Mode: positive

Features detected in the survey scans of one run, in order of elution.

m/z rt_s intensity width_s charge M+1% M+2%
291.619 857 2.9e1 7 - - -
271.596 857 2.3e1 3 - - -
633.429 857 1.2e1 4 - - -
100.956 857 8.1e0 12 - - -
138.984 857 1.8e1 5 - - -
158.966 857 1.6e1 4 - - -
101.010 857 9.9e0 12 - - -
617.419 857 7.3e0 8 - - -
449.265 858 4.6e1 9 1 33 -
112.519 858 3.1e1 9 - - -
639.133 858 3.1e1 7 - - -
542.194 858 2.6e1 5 - - -
137.973 858 1.1e1 5 - - -
102.132 858 7.3e0 5 - - -
507.266 859 5.1e1 2 - - -
967.553 859 3.3e1 4 - - -
578.195 859 2.5e1 5 - - -
438.414 859 1.0e1 4 - - -
223.993 859 3.4e1 12 - - -
966.564 859 1.9e1 5 - - -
144.989 859 1.3e1 3 - - -
746.582 859 8.1e0 4 - - -
443.339 860 2.4e1 9 - - -
526.437 860 2.2e1 5 - - -
484.287 860 1.9e1 7 - - -
314.287 861 4.1e1 6 - - -
511.235 861 2.2e1 5 - - -
291.117 861 1.4e1 8 - - -
639.122 861 2.8e1 5 - - -
506.257 861 2.8e1 12 - - -
1021.455 861 2.6e1 3 - - -
284.913 861 2.2e1 7 - - -
543.205 862 3.2e1 11 - - -
452.412 862 1.5e1 4 - - -
494.457 862 8.1e0 4 - - -
137.971 862 1.1e1 4 - - -
1019.474 862 9.1e0 4 - - -
965.547 863 3.4e1 7 - - -
112.521 863 3.0e1 9 - - -
399.310 863 1.2e1 5 - - -
271.101 863 4.4e1 6 - - -
286.918 863 1.3e1 7 - - -
101.968 863 6.1e0 5 - - -
141.988 864 3.6e1 5 - - -
1023.492 864 1.7e1 5 - - -
947.545 864 1.1e1 5 - - -
101.509 864 1.0e1 10 - - -
540.198 864 5.0e1 8 - - -
687.119 864 2.1e1 4 - - -
590.567 864 6.1e0 4 - - -
443.347 865 2.1e1 5 - - -
689.126 865 1.1e1 4 - - -
291.610 865 3.4e1 7 - - -
542.207 865 3.3e1 5 - - -
142.994 865 1.7e1 8 - - -
640.115 865 1.6e1 2 - - -
114.019 865 1.1e1 9 - - -
314.286 866 4.4e1 5 - - -
270.602 866 2.6e1 6 - - -
110.021 866 2.3e1 15 - - -
540.697 866 1.8e1 5 - - -
245.879 866 1.6e1 4 - - -
568.155 866 8.1e0 4 - - -
302.979 866 4.5e1 3 - - -
113.016 866 3.0e1 16 - - -
682.136 866 1.3e1 4 - - -
511.741 866 1.1e1 8 - - -
502.229 867 2.0e1 4 - - -
300.984 867 1.6e1 6 - - -
243.888 867 4.5e1 10 - - -
485.293 867 4.1e1 19 - - -
641.121 867 1.7e1 6 - - -
144.985 868 1.7e1 13 - - -
182.187 868 1.4e1 3 - - -
582.223 868 9.1e0 4 - - -
109.104 868 6.1e0 4 - - -
244.884 869 8.1e0 6 - - -
540.197 870 4.8e1 4 - - -
312.263 870 3.1e1 5 - - -
304.974 870 2.0e1 10 - - -
433.244 870 1.6e1 4 - - -
165.993 870 1.3e1 5 - - -
137.964 870 9.1e0 6 - - -
243.885 870 4.5e1 3 - - -
223.992 870 3.3e1 11 - - -
141.000 870 3.2e1 6 - - -
101.010 870 1.3e1 15 - - -
483.277 871 4.9e1 20 - - -
271.100 871 4.8e1 11 - - -
967.546 871 2.8e1 15 1 61 -
1023.464 871 1.6e1 4 - - -
449.266 871 4.2e1 2 - - -
158.967 871 1.8e1 2 - - -
102.130 871 1.1e1 5 - - -
568.163 871 7.1e0 4 - - -
142.993 872 2.1e1 6 - - -
536.194 872 1.9e1 10 - - -
117.962 872 1.0e1 7 - - -
580.214 872 1.7e1 3 - - -
969.599 872 1.5e1 5 - - -
142.990 872 1.3e1 5 - - -
538.204 873 2.0e1 9 - - -
1024.479 873 9.1e0 4 - - -
1019.466 873 8.1e0 4 - - -
101.968 873 6.1e0 4 - - -
290.613 873 4.1e1 24 - - -
502.223 873 1.3e1 4 - - -
578.200 874 2.8e1 14 - - -
284.917 874 2.1e1 9 - - -
292.117 874 1.4e1 5 - - -
315.289 874 8.1e0 5 - - -
554.577 874 7.3e0 3 - - -
484.503 874 6.3e0 5 - - -
271.096 874 4.7e1 4 - - -
313.901 874 7.1e0 3 - - -
101.073 875 2.7e1 23 - - -
968.579 875 1.8e1 4 - - -
526.439 875 1.4e1 5 - - -
114.016 875 1.0e1 6 - - -
352.328 875 1.3e1 4 - - -
512.746 875 1.2e1 7 - - -
154.971 875 9.1e0 4 - - -
314.281 876 4.1e1 6 - - -
965.549 876 3.7e1 14 - - -
1022.433 876 1.3e1 5 - - -
113.963 876 1.3e1 5 - - -
291.614 877 2.7e1 8 - - -
453.813 877 8.1e0 6 - - -
539.682 877 1.0e1 4 - - -
178.997 877 7.1e0 4 - - -
641.125 878 2.1e1 6 - - -
724.388 878 2.0e1 4 - - -
337.281 878 1.6e1 6 - - -
272.094 878 1.6e1 6 - - -
110.018 878 1.4e1 3 - - -
696.349 878 1.3e1 5 - - -
592.579 878 8.1e0 4 - - -
302.985 878 4.7e1 8 - - -
967.562 878 2.5e1 5 - - -
142.992 878 2.1e1 7 - - -
659.300 879 4.8e1 3 - - -
738.393 879 4.3e1 5 - - -
511.231 879 2.3e1 6 - - -
687.131 879 1.9e1 5 - - -
966.548 879 1.7e1 6 - - -
592.589 879 8.1e0 6 - - -
682.361 879 4.8e1 3 - - -
270.600 879 3.0e1 13 - - -
367.629 879 2.9e1 5 - - -
780.276 879 1.7e1 4 - - -
540.438 879 1.3e1 4 - - -
578.570 879 7.1e0 5 - - -
1123.402 879 6.1e0 5 - - -
639.128 880 3.1e1 6 - - -
512.733 880 1.2e1 6 - - -
655.337 880 3.1e1 6 - - -
968.546 880 2.5e1 4 - - -
165.992 880 1.9e1 11 - - -
989.564 880 1.0e1 5 - - -
507.269 881 4.3e1 12 - - -
512.241 881 2.0e1 4 - - -
453.794 881 1.1e1 3 - - -
125.973 881 7.1e0 4 - - -
536.199 881 1.5e1 3 - - -
114.014 881 7.4e0 4 - - -
182.969 882 4.5e1 17 - - -
543.207 882 3.4e1 9 - - -
682.154 882 1.2e1 5 - - -
485.294 882 3.6e1 5 - - -
271.608 882 1.7e1 4 - - -
545.186 882 9.8e0 7 - - -
582.225 883 1.1e1 3 - - -
271.101 883 3.9e1 5 - - -
578.193 883 2.2e1 3 - - -
540.444 883 1.7e1 5 - - -
291.614 884 2.5e1 3 - - -
594.606 884 1.0e1 3 - - -
291.110 884 1.1e1 5 - - -
683.128 884 6.1e0 6 - - -
484.503 885 6.5e0 4 - - -
505.455 886 7.1e0 6 - - -
507.279 886 5.2e1 7 - - -
536.199 886 1.2e1 5 - - -
468.456 886 1.2e1 9 - - -
566.575 887 2.3e1 5 - - -
158.964 887 1.9e1 11 - - -
314.280 887 4.6e1 9 - - -
271.098 887 3.5e1 8 - - -
686.134 887 1.0e1 3 - - -
544.201 887 9.6e0 4 - - -
684.142 888 9.1e0 7 - - -
554.589 888 8.4e0 4 - - -
563.553 888 6.1e0 6 - - -
182.964 888 4.2e1 6 - - -
241.891 888 1.5e1 3 - - -
433.234 888 1.1e1 10 - - -
449.270 889 3.6e1 14 - - -
145.957 889 2.5e1 6 - - -
535.510 889 1.1e1 5 - - -
600.559 889 7.1e0 5 - - -
